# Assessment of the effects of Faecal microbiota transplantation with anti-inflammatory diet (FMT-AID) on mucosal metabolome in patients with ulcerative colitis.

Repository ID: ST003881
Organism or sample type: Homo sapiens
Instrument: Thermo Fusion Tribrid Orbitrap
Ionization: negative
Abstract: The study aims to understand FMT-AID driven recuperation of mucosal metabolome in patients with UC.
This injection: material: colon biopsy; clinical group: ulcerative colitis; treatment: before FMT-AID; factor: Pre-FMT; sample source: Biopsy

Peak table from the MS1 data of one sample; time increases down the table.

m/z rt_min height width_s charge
588.2429 6.50 2.0e4 9 -
241.0654 6.50 1.2e4 11 -
292.0441 6.50 1.2e4 39 -
313.9954 6.50 1.2e4 34 -
442.2310 6.50 1.1e4 20 -
254.0017 6.50 9.7e3 34 -
292.0134 6.50 8.9e3 20 -
588.0755 6.50 8.7e3 48 -
196.0501 6.53 5.5e4 41 -
91.0129 6.53 3.9e4 34 -
872.4858 6.53 1.8e4 7 -
343.1989 6.53 1.3e4 46 -
324.9892 6.53 1.2e4 44 -
458.5793 6.53 9.9e3 84 -
345.9860 6.53 8.7e3 32 -
142.9289 6.53 8.2e3 18 -
150.9822 6.53 7.3e3 9 -
330.2037 6.56 2.7e4 11 -
388.9510 6.56 1.9e4 34 -
305.0183 6.56 1.1e4 117 -
333.9639 6.56 1.1e4 34 -
316.1880 6.59 2.5e4 14 -
421.0132 6.59 2.2e4 5 -
243.1715 6.59 1.2e4 11 -
183.0299 6.59 9.0e3 89 -
312.1567 6.62 1.2e5 9 1
758.8694 6.62 1.0e5 11 2
616.3316 6.62 1.8e4 9 -
627.2997 6.62 1.4e4 11 -
504.2500 6.62 1.4e4 9 -
224.0202 6.62 1.3e4 53 -
428.2517 6.62 1.2e4 7 -
898.5017 6.62 1.2e4 7 -
395.2301 6.62 9.5e3 12 -
444.1892 6.62 9.5e3 9 -
769.8607 6.62 8.3e3 7 -
300.1930 6.65 3.5e4 14 -
180.0666 6.65 2.3e4 101 -
389.0994 6.65 1.6e4 34 -
431.2335 6.65 1.1e4 11 -
169.0869 6.65 8.3e3 39 -
650.7917 6.68 1.2e5 11 2
194.0501 6.68 3.5e4 30 -
194.0750 6.68 3.4e4 32 -
661.7824 6.68 1.8e4 9 2
89.0334 6.68 1.1e4 178 -
89.0261 6.68 1.0e4 12 -
550.2521 6.68 8.7e3 11 -
628.2946 6.68 8.1e3 7 -
818.8909 6.71 4.8e4 9 2
402.1343 6.71 4.4e4 11 -
195.0431 6.71 2.9e4 39 -
444.2466 6.71 2.4e4 12 -
194.0527 6.71 1.8e4 39 -
406.9560 6.71 1.7e4 37 -
327.0724 6.71 8.6e3 16 -
156.0301 6.71 8.1e3 48 -
450.5819 6.71 8.0e3 18 -
438.2360 6.71 7.4e3 18 -
324.0040 6.74 7.3e4 41 1
293.9713 6.74 6.8e4 39 1
252.0047 6.74 3.5e4 28 -
91.0018 6.74 3.5e4 32 -
417.2358 6.74 3.4e4 12 1
399.2251 6.74 2.4e4 11 -
276.9686 6.74 2.3e4 37 -
387.2251 6.74 1.7e4 11 -
107.0375 6.74 1.4e4 39 -
472.2415 6.74 1.2e4 16 -
256.0811 6.74 9.9e3 18 -
376.1515 6.77 6.4e4 9 -
456.2467 6.77 5.1e4 11 1
411.0812 6.77 4.5e4 27 1
263.0368 6.77 4.2e4 39 -
194.0406 6.77 4.0e4 30 -
149.0243 6.77 3.7e4 12 -
261.1246 6.77 3.4e4 46 -
332.1254 6.77 2.1e4 7 -
342.1672 6.77 1.9e4 12 -
193.0382 6.77 1.7e4 37 -
486.2573 6.77 1.1e4 25 -
347.9796 6.77 9.1e3 25 -
250.0722 6.77 9.0e3 18 -
493.2418 6.77 8.5e3 7 -
169.0506 6.77 7.6e3 21 -
194.0417 6.80 4.2e4 30 -
91.0014 6.80 3.7e4 9 -
173.5390 6.80 3.1e4 30 -
179.0561 6.80 2.1e4 181 -
683.4468 6.80 1.9e4 11 -
398.0084 6.80 1.6e4 39 -
369.2145 6.80 1.4e4 11 -
306.0598 6.80 1.3e4 32 -
437.2044 6.80 1.2e4 7 -
380.1829 6.80 1.2e4 9 -
475.2564 6.80 1.1e4 9 -
112.0515 6.80 7.3e3 82 -
194.0163 6.83 2.8e4 28 -
339.9721 6.83 9.9e3 37 -
411.2253 6.83 9.2e3 12 -
476.5579 6.83 7.5e3 16 -
652.0816 6.83 7.3e3 18 -
434.1306 6.85 1.0e5 52 -
531.2787 6.85 8.0e4 11 1
326.2088 6.85 3.0e4 12 -
241.1195 6.85 2.0e4 7 -
381.2146 6.85 1.9e4 12 -
743.4064 6.85 1.5e4 7 -
406.1357 6.85 1.3e4 128 -
215.0925 6.85 1.2e4 44 -
218.0493 6.85 8.8e3 20 -
194.0512 6.88 4.4e4 41 -
327.1177 6.88 2.5e4 9 -
416.1500 6.88 2.1e4 9 -
401.2044 6.88 9.0e3 14 -
359.0555 6.88 8.2e3 7 -
159.0298 6.88 8.1e3 27 -
174.9605 6.88 7.1e3 30 -
543.2787 6.91 3.5e4 9 -
90.9945 6.91 3.4e4 18 -
194.0181 6.91 2.4e4 16 -
385.2459 6.91 2.3e4 11 -
518.2987 6.91 2.2e4 9 -
333.1129 6.91 2.1e4 7 -
243.1715 6.91 1.7e4 11 -
630.3108 6.91 1.5e4 9 -
484.2779 6.91 1.1e4 7 -
194.0374 6.91 1.1e4 36 -
324.1567 6.91 1.0e4 9 -
324.0584 6.91 9.5e3 14 -
344.1829 6.94 2.2e4 16 -
488.1711 6.94 1.9e4 12 -
194.0769 6.94 1.8e4 11 -
229.1195 6.94 1.2e4 12 -
701.3634 6.94 1.1e4 11 -
300.1931 6.97 3.2e4 14 -
633.2565 6.97 2.7e4 7 -
154.0145 6.97 1.7e4 373 -
222.9503 6.97 1.1e4 91 -
652.2954 7.00 5.2e4 9 1
433.1731 7.00 2.1e4 7 -
324.5294 7.00 1.5e4 123 -
273.0917 7.00 1.4e4 7 -
439.0683 7.00 1.2e4 98 -
500.2728 7.00 1.2e4 18 -
300.1356 7.00 1.0e4 18 -
344.0404 7.00 9.6e3 32 -
299.9193 7.00 7.6e3 18 -
394.1621 7.03 8.6e4 9 1
91.0127 7.03 4.4e4 18 -
316.1880 7.03 3.9e4 12 -
597.2719 7.03 2.0e4 7 -
510.2574 7.03 1.7e4 11 -
515.2836 7.03 1.1e4 21 -
470.2623 7.03 1.0e4 9 -
560.2941 7.03 1.0e4 7 -
211.9181 7.03 9.9e3 183 -
320.1619 7.03 9.7e3 11 -
150.9827 7.03 9.3e3 66 -
169.0869 7.03 8.1e3 23 -
220.0616 7.03 7.9e3 11 -
630.2634 7.06 5.1e4 11 1
90.9940 7.06 4.2e4 28 -
458.0777 7.06 2.3e4 119 -
524.2729 7.06 1.6e4 7 -
377.1833 7.06 1.2e4 14 -
271.9294 7.06 9.2e3 25 -
174.9605 7.06 8.2e3 66 -
160.8926 7.06 7.4e3 14 -
190.0510 7.09 7.6e4 9 -
241.0654 7.09 5.6e4 14 -
358.1986 7.09 4.5e4 11 -
784.4949 7.09 2.8e4 9 -
363.1200 7.09 2.7e4 9 -
798.4491 7.09 1.1e4 7 -
197.0819 7.09 7.9e3 12 -
166.9750 7.09 7.3e3 23 -
615.3474 7.12 8.2e4 9 1
330.2037 7.12 5.2e4 11 -
544.2780 7.12 4.4e4 12 1
233.0069 7.12 1.4e4 12 -
731.8327 7.15 2.9e4 16 2
606.2535 7.15 2.8e4 9 -
602.3159 7.15 2.5e4 7 -
196.9855 7.15 1.8e4 14 -
194.0417 7.15 1.7e4 16 -
712.4044 7.15 1.4e4 7 -
312.1566 7.15 1.2e4 9 -
350.1723 7.15 1.2e4 11 -
209.0456 7.15 1.0e4 20 -
403.2024 7.15 1.0e4 9 -
609.2523 7.15 8.8e3 7 -
259.9339 7.15 7.7e3 20 -
230.9969 7.15 7.5e3 14 -
158.0822 7.18 1.1e5 12 -
230.9559 7.18 4.9e4 229 -
586.2520 7.18 3.9e4 7 -
659.2538 7.18 3.0e4 23 1
401.2407 7.18 2.5e4 11 -
334.1775 7.18 2.3e4 11 -
177.9569 7.18 1.7e4 212 -
378.1673 7.18 1.6e4 7 -
371.2302 7.18 9.0e3 21 -
142.9289 7.18 7.6e3 14 -
285.1709 7.21 6.4e4 9 -
200.0353 7.21 2.1e4 16 -
174.0020 7.21 1.3e4 52 -
732.8354 7.21 9.8e3 9 -
158.9409 7.21 8.5e3 46 -
257.0070 7.21 8.5e3 62 -
373.2094 7.24 6.7e4 11 1
243.1351 7.24 3.9e4 11 -
401.2045 7.24 1.8e4 11 -
193.0143 7.24 1.6e4 52 -
587.3050 7.24 1.6e4 9 -
257.1032 7.24 1.3e4 7 -
392.1829 7.24 1.2e4 7 -
71.0136 7.24 8.5e3 68 -
85.0293 7.24 7.5e3 23 -
254.9818 7.24 7.2e3 28 -
181.9917 7.27 7.5e4 75 -
586.7437 7.27 7.2e4 7 2
91.0131 7.27 3.9e4 28 -
293.1145 7.27 3.3e4 7 -
502.2522 7.27 2.5e4 9 -
692.8530 7.27 2.4e4 7 -
145.0503 7.27 2.3e4 7 -
316.5318 7.27 2.1e4 130 -
735.8810 7.27 1.8e4 7 -
325.5374 7.27 1.6e4 94 -
486.2574 7.27 1.1e4 7 -
364.1881 7.27 1.0e4 9 -
199.0588 7.30 5.5e4 12 -
144.0454 7.30 5.1e4 21 -
486.2208 7.30 3.3e4 9 -
653.3156 7.30 3.2e4 9 -
528.2290 7.30 2.3e4 11 -
559.2261 7.30 2.0e4 7 -
559.3100 7.30 1.9e4 7 -
536.3205 7.30 1.9e4 9 -
261.0295 7.30 1.3e4 11 -
427.2564 7.30 1.1e4 9 -
424.1882 7.30 7.7e3 14 -
139.0399 7.30 7.5e3 20 -
696.3579 7.33 1.1e5 9 1
746.3374 7.33 1.0e5 9 1
438.5667 7.33 3.6e4 100 -
328.2244 7.33 3.1e4 9 -
598.3209 7.33 2.0e4 9 -
701.3005 7.33 2.0e4 11 -
112.9990 7.33 1.8e4 53 -
219.9516 7.33 1.6e4 212 -
385.2459 7.33 7.2e3 12 -
225.1133 7.36 7.5e4 9 -
542.7360 7.36 4.0e4 7 -
390.1707 7.36 3.5e4 9 1
744.3904 7.36 2.5e4 11 1
186.0771 7.36 2.2e4 55 -
745.8982 7.36 2.2e4 7 -
429.2357 7.36 2.0e4 12 -
220.0172 7.36 1.8e4 7 -
280.9384 7.36 1.7e4 112 -
349.9068 7.36 1.0e4 89 -
167.0349 7.36 9.9e3 140 -
113.0606 7.36 8.9e3 71 -
528.2679 7.39 3.8e4 9 -
152.9784 7.39 2.9e4 293 -
659.3051 7.39 1.9e4 11 -
358.1775 7.39 1.1e4 20 -
615.2998 7.39 1.0e4 7 -
444.2467 7.39 9.4e3 7 -
176.9521 7.39 8.7e3 21 -
448.1463 7.39 7.7e3 25 -
187.9419 7.39 7.6e3 28 -
100.9258 7.39 7.4e3 11 -
845.8872 7.42 9.2e4 7 2
321.0951 7.42 5.1e4 9 -
436.1728 7.42 3.8e4 9 -
506.1894 7.42 2.9e4 9 -
391.1989 7.42 2.9e4 9 -
783.3903 7.42 2.9e4 7 -
558.2320 7.42 1.8e4 7 -
203.0925 7.42 1.6e4 7 -
514.2886 7.42 1.4e4 11 -
413.2408 7.42 1.4e4 25 -
277.1559 7.42 1.1e4 9 -
466.1812 7.42 9.7e3 14 -
401.0630 7.42 8.2e3 11 -
103.0035 7.42 7.8e3 48 -
116.9146 7.42 7.6e3 43 -
445.2130 7.45 6.5e4 9 -
91.0128 7.45 4.8e4 14 -
372.2142 7.45 3.4e4 9 -
392.1653 7.45 1.7e4 9 -
854.4276 7.45 1.6e4 7 -
253.0719 7.45 1.6e4 7 -
537.1840 7.45 1.2e4 12 -
484.2779 7.45 1.1e4 7 -
192.0666 7.48 8.6e4 9 -
172.0978 7.48 3.7e4 11 -
383.2303 7.48 2.8e4 11 -
173.5388 7.48 2.5e4 34 -
440.2516 7.48 2.4e4 9 -
314.1724 7.48 1.4e4 7 -
557.2941 7.48 1.2e4 11 -
500.2727 7.48 7.7e3 7 -
181.0506 7.48 7.4e3 21 -
186.1135 7.51 1.1e5 11 -
121.0657 7.51 5.9e4 7 -
527.2151 7.51 5.7e4 7 -
701.3481 7.51 4.5e4 7 -
459.2463 7.51 3.3e4 9 -
301.0308 7.51 3.0e4 7 -
558.2604 7.51 1.6e4 7 -
423.2616 7.51 1.4e4 11 -
650.2796 7.51 1.1e4 7 -
472.2778 7.51 8.9e3 7 -
132.0487 7.51 8.5e3 123 -
441.2358 7.51 8.1e3 11 -
299.9244 7.51 7.6e3 52 -
169.0506 7.51 7.2e3 18 -
473.2255 7.54 5.4e4 7 -
275.1040 7.54 4.0e4 9 -
458.2623 7.54 2.8e4 11 -
357.2146 7.54 2.2e4 23 -
542.2836 7.54 1.5e4 11 -
541.2995 7.54 1.5e4 14 -
276.0490 7.54 7.7e3 25 -
340.2244 7.57 6.3e4 9 -
300.1931 7.57 5.4e4 16 -
330.2037 7.57 4.4e4 23 -
319.0956 7.57 3.8e4 12 -
314.2087 7.57 3.8e4 12 -
543.2784 7.57 2.7e4 9 -
773.3153 7.57 2.7e4 7 -
443.2513 7.57 1.3e4 14 -
516.2677 7.57 1.2e4 16 -
346.1146 7.57 1.1e4 11 -
238.0723 7.57 9.5e3 20 -
525.2357 7.60 1.0e5 12 1
209.0456 7.60 4.0e4 9 -
514.2996 7.60 2.8e4 7 -
247.1189 7.60 2.7e4 11 -
217.1082 7.60 2.7e4 7 -
498.2572 7.60 2.6e4 7 -
470.2623 7.60 2.3e4 11 -
632.3785 7.60 1.6e4 7 -
147.0450 7.60 1.1e4 14 -
255.1240 7.60 1.0e4 7 -
159.0298 7.60 9.3e3 23 -
446.0721 7.60 8.3e3 34 -
616.3316 7.63 8.0e4 9 1
371.2302 7.63 1.7e4 14 -
545.2941 7.63 1.2e4 9 -
544.2033 7.63 9.0e3 11 -
156.0301 7.63 7.2e3 12 -
674.3735 7.65 7.2e4 7 1
204.0667 7.65 4.6e4 7 -
510.3300 7.65 2.4e4 9 -
498.2936 7.65 1.0e4 30 -
261.1345 7.65 8.2e3 9 -
781.3474 7.68 7.9e4 7 2
283.1189 7.68 4.9e4 16 -
431.2302 7.68 4.8e4 16 1
206.0823 7.68 3.7e4 7 -
89.0258 7.68 1.4e4 48 -
555.3149 7.68 1.4e4 9 -
112.9724 7.68 7.5e3 41 -
91.0130 7.71 4.2e4 20 -
872.3838 7.71 3.1e4 7 -
348.1931 7.71 2.9e4 7 -
135.0450 7.71 1.7e4 139 -
538.2888 7.71 1.4e4 9 -
164.0716 7.71 1.2e4 167 -
344.2194 7.71 1.2e4 11 -
558.3147 7.74 7.9e4 7 1
338.1723 7.74 7.3e4 9 1
358.1986 7.74 5.1e4 14 -
247.0824 7.74 3.2e4 9 -
391.1989 7.74 2.3e4 11 -
130.0589 7.74 1.7e4 108 -
671.8332 7.74 1.6e4 7 -
188.9864 7.74 1.5e4 105 -
297.0364 7.74 1.5e4 67 -
247.0225 7.74 1.4e4 7 -
544.2780 7.74 1.1e4 9 -
184.0979 7.74 1.0e4 21 -
425.2773 7.74 8.8e3 7 -
264.0127 7.74 8.6e3 23 -
215.0925 7.74 7.9e3 21 -
372.2142 7.77 5.0e4 12 -
342.2400 7.77 3.3e4 12 -
406.1985 7.77 3.0e4 11 -
182.9886 7.77 1.9e4 50 -
573.2893 7.77 1.6e4 7 -
254.0495 7.77 1.6e4 28 -
255.1352 7.77 1.3e4 16 -
378.2037 7.77 1.1e4 9 -
257.0069 7.77 7.3e3 52 -
528.7107 7.80 5.0e4 14 2
